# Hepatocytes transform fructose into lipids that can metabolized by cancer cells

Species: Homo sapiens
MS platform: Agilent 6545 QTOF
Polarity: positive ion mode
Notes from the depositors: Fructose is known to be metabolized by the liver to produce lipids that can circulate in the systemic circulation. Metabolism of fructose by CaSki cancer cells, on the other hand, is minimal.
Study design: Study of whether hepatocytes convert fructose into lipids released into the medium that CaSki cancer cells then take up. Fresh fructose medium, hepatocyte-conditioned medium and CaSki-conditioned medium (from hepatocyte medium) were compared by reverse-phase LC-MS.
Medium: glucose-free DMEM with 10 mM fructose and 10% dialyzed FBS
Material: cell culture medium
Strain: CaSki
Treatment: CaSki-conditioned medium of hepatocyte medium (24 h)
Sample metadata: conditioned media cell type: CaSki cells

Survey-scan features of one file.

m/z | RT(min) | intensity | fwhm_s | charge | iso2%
239.2 | 25.87 | 4.5e2 | 8 | - | -
634.5 | 25.87 | 2.5e2 | 5 | - | -
836.6 | 25.89 | 2.6e2 | 2 | - | -
482.4 | 25.92 | 3.6e2 | 15 | - | -
678.5 | 25.92 | 2.9e2 | 4 | - | -
488.4 | 25.96 | 3.6e2 | 4 | - | -
722.5 | 25.96 | 2.9e2 | 9 | - | -
836.6 | 25.98 | 3.1e2 | 3 | - | -
700.4 | 25.99 | 3.1e2 | 3 | - | -
744.5 | 26.00 | 3.1e2 | 10 | - | -
526.4 | 26.04 | 3.3e2 | 17 | - | -
239.2 | 26.11 | 6.1e2 | 8 | - | -
936.6 | 26.11 | 4.6e2 | 54 | - | -
788.5 | 26.11 | 2.6e2 | 6 | - | -
678.5 | 26.15 | 2.6e2 | 5 | - | -
284.3 | 26.19 | 3.6e2 | 9 | - | -
849.5 | 26.20 | 2.7e2 | 4 | - | -
744.5 | 26.21 | 2.8e2 | 4 | - | -
820.5 | 26.21 | 2.7e2 | 3 | - | -
788.5 | 26.23 | 2.6e2 | 4 | - | -
700.4 | 26.26 | 2.5e2 | 3 | - | -
805.5 | 26.26 | 2.7e2 | 4 | - | -
980.6 | 26.27 | 2.7e2 | 3 | - | -
672.4 | 26.31 | 3.3e2 | 19 | - | -
744.5 | 26.35 | 3.8e2 | 6 | - | -
239.2 | 26.35 | 5.6e2 | 10 | - | -
836.6 | 26.35 | 3.0e2 | 2 | - | -
864.5 | 26.46 | 3.0e2 | 4 | - | -
766.5 | 26.52 | 3.0e2 | 6 | - | -
744.5 | 26.54 | 2.9e2 | 5 | - | -
529.4 | 26.55 | 6.2e2 | 17 | - | -
482.4 | 26.55 | 4.3e2 | 8 | - | -
836.6 | 26.59 | 3.3e2 | 6 | - | -
908.6 | 26.60 | 3.1e2 | 5 | - | -
284.3 | 26.62 | 4.1e2 | 17 | - | -
849.5 | 26.64 | 3.3e2 | 6 | - | -
672.4 | 26.67 | 3.6e2 | 9 | - | -
700.4 | 26.68 | 3.4e2 | 5 | - | -
678.5 | 26.68 | 3.3e2 | 17 | - | -
980.6 | 26.69 | 4.0e2 | 4 | - | -
478.4 | 26.70 | 3.9e2 | 17 | - | -
744.5 | 26.70 | 3.3e2 | 4 | - | -
284.3 | 26.70 | 3.2e2 | 6 | - | -
765.6 | 26.74 | 3.7e2 | 19 | - | -
788.5 | 26.74 | 3.4e2 | 8 | - | -
836.6 | 26.74 | 3.2e2 | 7 | - | -
700.4 | 26.75 | 2.7e2 | 3 | - | -
482.4 | 26.79 | 3.1e2 | 6 | - | -
820.5 | 26.79 | 2.7e2 | 3 | - | -
488.4 | 26.79 | 3.4e2 | 47 | - | -
488.4 | 26.91 | 3.3e2 | 5 | - | -
